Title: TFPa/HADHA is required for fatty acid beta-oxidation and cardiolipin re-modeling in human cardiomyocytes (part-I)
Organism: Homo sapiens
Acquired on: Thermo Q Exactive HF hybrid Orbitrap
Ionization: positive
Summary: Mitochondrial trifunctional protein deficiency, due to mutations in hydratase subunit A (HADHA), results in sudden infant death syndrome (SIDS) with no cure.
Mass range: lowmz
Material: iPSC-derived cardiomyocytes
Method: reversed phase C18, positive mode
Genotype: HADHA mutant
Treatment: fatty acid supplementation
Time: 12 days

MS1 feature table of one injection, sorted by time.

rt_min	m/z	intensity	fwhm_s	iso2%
6.18	624.604	2.7e5	3	-
6.18	141.638	2.2e5	4	-
6.18	214.101	7.3e5	2	-
6.19	756.634	1.1e6	4	-
6.19	339.290	4.2e5	8	-
6.19	643.529	3.7e5	4	-
6.19	311.258	2.2e5	4	-
6.21	550.556	2.8e6	4	10
6.21	186.639	9.8e5	4	-
6.21	186.644	6.2e5	4	-
6.21	186.890	4.1e5	5	-
6.21	810.638	2.7e5	5	-
6.22	768.551	2.5e6	7	-
6.22	686.572	1.2e6	6	-
6.22	605.550	8.2e5	5	-
6.22	188.640	5.9e5	5	-
6.22	188.646	3.5e5	5	-
6.22	198.177	3.1e5	12	-
6.22	717.563	3.0e5	3	-
6.22	186.895	2.9e5	4	-
6.22	188.891	2.8e5	4	-
6.23	214.109	3.0e5	4	-
6.23	776.557	2.1e6	7	-
6.23	170.096	2.5e5	8	-
6.25	773.654	2.1e6	4	18
6.25	575.503	1.0e6	4	-
6.25	784.584	8.1e5	5	-
6.25	843.657	3.7e5	6	-
6.25	822.600	1.5e6	4	15
6.25	805.679	1.1e6	3	7
6.25	777.560	8.6e5	7	-
6.25	797.588	8.4e5	4	-
6.25	337.274	6.3e5	4	-
6.25	814.686	5.2e5	10	-
6.25	593.514	4.2e5	3	-
6.25	916.679	3.4e5	3	-
6.25	790.532	2.4e5	3	-
6.25	152.632	2.2e5	3	-
6.26	776.616	5.9e5	4	-
6.26	850.668	2.4e5	3	-
6.26	214.070	2.4e5	5	-
6.26	821.652	2.3e5	2	-
6.27	631.470	7.1e5	3	-
6.27	680.619	5.2e5	3	-
6.27	124.087	3.9e5	27	-
6.27	863.634	2.2e5	3	-
6.28	592.566	1.8e6	4	11
6.28	638.572	1.5e6	3	-
6.28	853.677	6.8e5	3	-
6.28	768.588	6.3e5	4	-
6.28	479.393	6.2e5	17	-
6.28	846.635	6.2e5	3	-
6.28	614.548	5.9e5	3	-
6.28	187.062	5.6e5	28	-
6.28	694.635	5.4e5	3	-
6.28	808.666	4.4e5	3	-
6.28	574.556	4.1e5	5	-
6.28	279.141	2.6e5	16	-
6.28	131.162	2.1e6	7	-
6.28	830.647	6.7e5	3	21
6.28	129.102	5.1e5	3	-
6.28	794.567	4.9e5	5	-
6.28	618.582	4.0e5	4	-
6.30	799.638	1.4e6	5	-
6.30	712.588	2.9e5	4	-
6.30	804.633	2.8e5	5	-
6.30	820.619	2.8e5	4	-
6.30	664.589	1.4e6	4	-
6.30	152.047	2.8e5	16	-
6.30	371.240	2.5e5	6	-
6.30	279.145	2.2e5	2	-
6.31	720.650	3.2e5	4	-
6.31	619.529	3.0e5	4	-
6.31	888.645	2.4e5	4	-
6.32	794.604	1.2e6	5	-
6.32	209.081	8.7e5	29	-
6.32	663.567	5.9e5	4	-
6.32	657.486	4.7e5	4	-
6.32	601.519	4.3e5	5	-
6.32	706.635	3.6e5	3	-
6.32	691.527	2.9e5	5	-
6.32	317.115	2.4e5	4	-
6.32	812.698	2.1e5	4	-
6.33	770.604	2.3e6	4	-
6.34	848.653	5.8e5	4	-
6.35	279.152	5.3e5	4	-
6.35	164.136	4.1e5	21	-
6.35	787.669	3.7e5	6	-
6.35	139.123	3.6e5	16	-
6.35	142.004	2.7e5	4	-
6.35	214.071	2.5e5	7	-
6.36	187.152	5.8e5	4	-
6.36	187.157	3.7e5	4	-
6.36	532.439	3.7e5	22	-
6.36	187.403	2.7e5	4	-
6.36	804.669	2.1e5	2	-
6.36	866.663	2.8e6	9	16
6.36	862.630	1.1e6	6	-
6.36	799.672	8.0e5	3	-
6.36	195.144	6.5e5	4	-
6.36	661.559	5.1e5	3	-
6.36	195.150	4.1e5	4	-
6.36	849.657	3.8e5	4	-
6.36	195.395	3.6e5	4	-
6.36	644.598	3.3e5	4	-
6.36	210.158	3.0e5	4	-
6.36	803.666	2.5e5	3	-
6.36	184.073	2.4e5	4	-
6.37	1134.787	9.9e5	4	31
6.37	774.595	3.3e5	3	-
6.37	279.145	2.2e5	9	-
6.39	233.112	3.6e5	14	-
6.39	166.098	3.3e5	19	-
6.39	582.582	3.0e5	4	-
6.40	1108.772	7.0e5	5	28
6.40	565.567	4.7e5	4	-
6.40	619.530	2.9e5	3	-
6.41	1156.769	1.4e6	4	29
6.41	776.557	1.3e6	5	-
6.41	568.566	9.2e5	3	-
6.41	191.070	7.6e5	19	-
6.41	888.645	2.4e5	3	-
6.42	1130.754	1.4e6	4	29
6.42	236.168	9.0e5	25	-
6.42	824.555	6.0e5	8	-
6.42	806.606	4.1e5	7	-
6.42	768.590	3.9e5	4	-
6.42	167.034	3.8e5	19	-
6.42	641.512	2.8e6	4	10
6.42	796.619	9.2e5	4	-
6.42	657.486	3.2e5	4	-
6.42	691.527	2.9e5	4	-
6.42	798.540	2.7e5	3	-
6.42	720.650	2.4e5	3	-
6.42	692.527	2.2e5	5	-
6.43	664.588	7.2e5	5	-
6.43	135.084	5.2e5	37	-
6.44	188.055	4.2e5	16	-
6.44	371.240	3.0e5	7	-
6.45	413.266	1.0e6	6	-
6.45	323.197	3.7e5	7	-
6.45	464.373	3.0e5	5	-
6.45	436.342	1.0e6	8	-
6.45	492.405	7.4e5	17	-
6.45	144.175	5.3e5	11	-
6.45	646.614	2.6e5	5	-
6.45	750.558	2.4e5	15	-
6.45	211.193	2.2e5	3	-
6.45	603.496	2.2e5	2	-
6.46	726.541	1.2e6	4	10
6.46	325.220	7.7e5	16	-
6.46	804.583	6.9e5	11	-
6.46	748.523	4.3e5	4	-
6.46	338.233	4.0e5	18	-
6.46	130.165	2.4e5	6	-
6.46	265.144	2.3e5	9	-
6.46	689.583	2.2e5	3	-
6.46	826.568	2.2e5	4	-
6.47	214.102	1.2e6	104	-
6.47	214.074	4.3e5	27	-
6.47	317.115	2.9e5	6	-
6.47	214.109	2.5e5	7	-
6.47	279.177	2.2e5	7	-
6.48	380.279	1.8e6	19	-
6.48	187.058	4.5e5	18	-
6.48	690.605	4.4e5	4	13
6.48	712.587	2.6e5	4	-
6.48	667.528	1.6e6	4	-
6.48	437.345	4.0e5	7	-
6.48	493.408	2.6e5	11	-
6.49	662.572	2.6e6	4	-
6.49	994.717	4.3e5	3	-
6.50	163.133	3.2e6	8	-
6.50	783.609	1.4e6	5	-
6.50	850.669	6.8e5	7	-
6.50	352.248	6.7e5	17	-
6.50	381.283	5.6e5	17	-
6.50	774.539	5.3e5	3	-
6.50	782.569	2.3e5	5	-
6.51	752.557	2.3e6	4	-
6.51	800.653	1.8e6	4	14
6.51	824.652	1.3e6	5	-
6.51	892.679	3.7e5	10	-
6.51	893.681	3.4e5	3	-
6.51	867.666	3.1e5	3	-
6.51	198.177	2.6e5	5	-
6.51	568.566	4.3e5	3	-
6.52	836.168	5.0e5	5	-
6.52	876.683	4.5e5	3	-
6.52	828.692	3.3e5	4	-
6.52	213.232	2.3e5	2	-
6.52	903.651	2.3e5	2	-
6.53	768.590	6.0e5	5	-
6.53	182.640	2.5e5	3	-
6.54	203.417	3.0e6	5	-
6.54	203.424	2.0e6	5	-
6.54	203.668	1.6e6	5	-
6.54	203.674	1.0e6	5	-
6.54	866.663	5.1e5	6	-
6.54	801.610	4.3e5	4	-
6.54	786.055	3.8e5	4	-
6.54	820.582	5.7e5	6	-
6.54	125.000	5.6e5	4	-
6.54	214.953	2.1e5	3	-
6.56	160.023	4.4e5	7	-
6.56	304.214	3.2e5	3	-
6.57	817.695	1.6e6	5	-
6.57	706.574	9.2e5	3	-
6.57	756.590	2.5e6	10	-
6.57	813.755	2.2e6	4	-
6.57	184.073	2.1e6	4	-
6.57	806.606	1.8e6	5	16
6.57	196.914	1.3e6	4	-
6.57	196.919	8.8e5	4	-
6.57	197.164	5.6e5	4	-
6.57	824.614	4.2e5	4	-
6.57	851.638	3.4e5	5	-
6.57	793.641	3.0e5	4	-
6.57	972.735	2.9e5	5	-
6.59	757.593	1.2e6	10	-
6.59	825.620	4.4e5	3	-
6.59	821.585	2.7e5	4	-
6.60	636.556	1.2e6	5	-
6.60	618.546	7.1e5	5	-
6.60	822.658	6.7e5	3	-
6.60	664.579	5.2e5	5	-
6.60	852.642	2.5e5	3	-
6.61	812.614	7.9e5	4	-
6.62	867.609	2.4e5	2	-
6.62	839.700	1.1e6	5	14
6.62	139.123	4.1e5	59	-
6.63	667.527	2.8e6	3	10
6.63	824.653	1.9e6	4	-
6.63	838.630	1.9e6	4	-
6.63	826.667	1.1e6	4	17
6.63	641.511	8.6e5	3	8
6.63	361.274	4.9e5	7	-
6.63	690.599	4.6e5	5	-
6.63	623.502	3.8e5	3	-
6.63	758.599	3.1e5	6	-
6.63	865.648	2.5e5	5	-
6.63	683.501	2.1e5	3	-
6.64	644.561	1.4e6	4	-
6.64	649.517	8.5e5	5	-
6.64	779.576	3.0e5	4	-
6.64	861.682	2.7e5	3	-
6.64	800.553	2.7e5	4	-
6.64	832.621	2.4e5	3	-
6.65	590.551	2.9e5	4	-
6.65	149.060	2.2e5	5	-
6.65	475.415	3.2e6	4	6
6.65	688.588	2.8e6	4	-
6.65	553.459	1.4e6	4	10
6.65	419.352	1.1e6	4	-
6.65	618.582	1.1e6	4	-
6.65	569.433	8.5e5	4	-
6.65	575.515	6.2e5	5	-
6.65	604.567	5.6e5	4	-
6.65	492.441	4.9e5	3	-
6.65	864.646	4.8e5	4	-
6.65	137.123	4.7e5	4	-
6.65	137.127	2.9e5	4	-
6.66	842.664	2.9e6	5	13
6.66	693.543	2.0e6	4	12
6.66	632.598	1.1e6	4	13
6.66	531.477	8.5e5	4	-
6.66	778.572	5.3e5	6	-
6.66	716.619	3.3e5	4	-
6.66	198.177	2.9e5	6	-
6.66	872.637	2.5e5	6	-
6.66	771.637	2.4e5	4	-
6.67	704.617	3.1e5	4	-
6.69	413.266	1.2e6	9	-
6.69	846.625	5.6e5	9	-
6.69	892.679	4.4e5	5	-
6.70	141.000	3.1e6	47	-
6.70	233.112	3.8e5	9	-
6.70	214.954	2.1e5	3	-
6.71	269.226	5.6e5	4	-
6.71	868.604	2.1e5	6	-
6.72	1160.002	2.1e6	3	38
6.72	551.503	1.7e6	4	9
6.72	302.144	9.1e5	9	-
6.72	615.575	5.9e5	4	-
6.72	625.517	5.1e5	3	-
6.72	603.535	3.0e5	4	-
6.72	620.561	2.7e5	4	-
6.72	216.923	2.1e5	7	-
6.73	436.342	1.2e6	54	-
6.73	607.470	8.7e5	4	-
6.73	656.619	7.2e5	4	-
6.73	670.635	6.9e5	4	-
6.73	129.102	6.8e5	27	-
6.73	569.514	4.0e5	4	-
6.73	649.455	3.3e5	4	-
6.73	869.645	2.2e5	3	-
6.73	659.483	2.1e5	4	-
6.73	651.532	7.3e5	3	-
6.73	646.577	6.0e5	4	10
6.73	211.194	3.0e5	4	-
6.73	826.571	2.6e5	4	-
6.73	824.615	2.6e5	4	-
6.73	415.212	2.3e5	4	-
6.73	630.554	2.1e5	3	-
6.74	1186.018	1.3e6	3	34
6.74	805.591	3.5e5	4	-
6.74	317.115	3.0e5	9	-
6.74	130.165	2.3e5	10	-
6.74	435.322	2.3e5	9	-
6.76	784.614	3.6e5	3	-
6.76	140.068	2.7e5	2	-
6.76	750.558	2.7e5	4	-
6.76	577.519	2.9e6	5	10
6.76	640.585	2.6e6	8	-
6.76	313.274	2.4e6	6	-
6.76	156.113	1.5e6	157	-
6.76	826.668	1.3e6	4	15
6.76	682.634	1.2e6	5	12
6.76	633.486	1.1e6	5	16
6.76	696.650	1.0e6	5	15
6.76	868.679	9.4e5	6	-
6.76	129.102	6.9e5	71	-
6.76	132.138	6.0e5	46	-
6.76	596.597	5.6e5	4	-
6.76	685.501	5.4e5	5	-
6.76	629.550	4.6e5	4	-
6.76	675.470	4.4e5	4	40
6.76	668.617	4.2e5	6	-
6.76	194.117	3.8e5	60	-
6.76	663.454	3.7e5	20	-
6.76	361.273	3.6e5	4	-
6.76	654.604	2.7e5	3	-
6.77	339.289	1.9e6	7	-
6.77	153.136	3.0e5	4	-
6.77	198.177	2.9e5	4	-
6.77	627.535	2.3e5	3	-
6.78	837.682	5.0e5	5	-
6.78	758.221	4.0e5	4	60
6.78	725.486	3.2e5	4	-
6.79	279.152	4.8e5	4	-
6.79	815.700	3.1e6	5	14
6.79	341.305	1.8e6	5	-
6.79	683.501	1.5e6	5	-
6.79	645.545	1.5e6	4	12
6.79	595.529	1.0e6	4	-
6.79	615.566	4.8e5	4	-
6.79	165.644	3.6e5	4	-
6.79	166.879	2.9e5	5	-
6.79	748.584	2.8e5	4	-
6.79	165.891	2.6e5	4	-
6.79	287.237	2.6e5	4	-
6.80	689.587	1.5e6	5	-
6.80	165.640	5.2e5	4	-
6.80	718.634	4.9e5	5	-
6.80	642.597	3.2e5	7	-
6.80	704.620	2.7e5	4	-
6.81	732.650	1.1e6	5	17
6.81	746.666	1.0e6	5	-
6.81	796.583	5.4e5	4	-
6.81	774.601	2.4e6	4	13
6.81	688.587	1.9e6	4	-
6.81	552.571	1.8e6	4	10
6.81	236.168	1.1e6	20	-
6.81	693.542	1.1e6	4	15
6.81	371.240	3.1e5	26	-
6.82	789.684	1.1e6	5	17
6.82	792.671	4.6e5	4	-
6.82	639.676	3.3e5	3	-
6.84	722.666	6.0e5	5	-
6.84	130.161	4.7e5	20	-
6.84	621.545	3.9e5	5	-
6.84	714.603	3.0e5	6	-
6.84	138.091	2.5e5	3	-
6.85	603.534	1.6e6	4	12
6.85	708.650	5.5e5	6	-
6.85	135.084	5.4e5	17	-
6.85	694.635	2.5e5	3	-
6.86	576.571	2.4e6	4	-
6.86	784.666	2.3e6	4	14
6.86	666.605	1.9e6	5	-
6.86	620.598	1.4e6	3	-
6.86	800.616	8.6e5	5	9
6.86	659.502	6.5e5	7	12
6.86	695.703	3.3e5	4	-
6.86	894.694	3.0e5	6	-
6.87	804.588	2.9e6	5	14
6.87	616.564	2.1e6	5	10
6.87	827.701	8.6e5	4	14
6.87	681.687	7.7e5	4	-
6.87	766.655	4.2e5	4	-
6.87	809.624	2.1e5	5	-
6.88	532.439	2.8e5	25	-
6.89	801.686	2.9e6	5	13
6.89	826.570	8.5e5	6	-
6.89	800.653	6.7e5	4	-
6.89	823.668	6.0e5	4	10
6.89	665.692	5.1e5	4	-
6.89	824.617	3.9e5	4	-
6.89	808.619	3.7e5	5	-
6.89	774.637	2.6e5	5	-
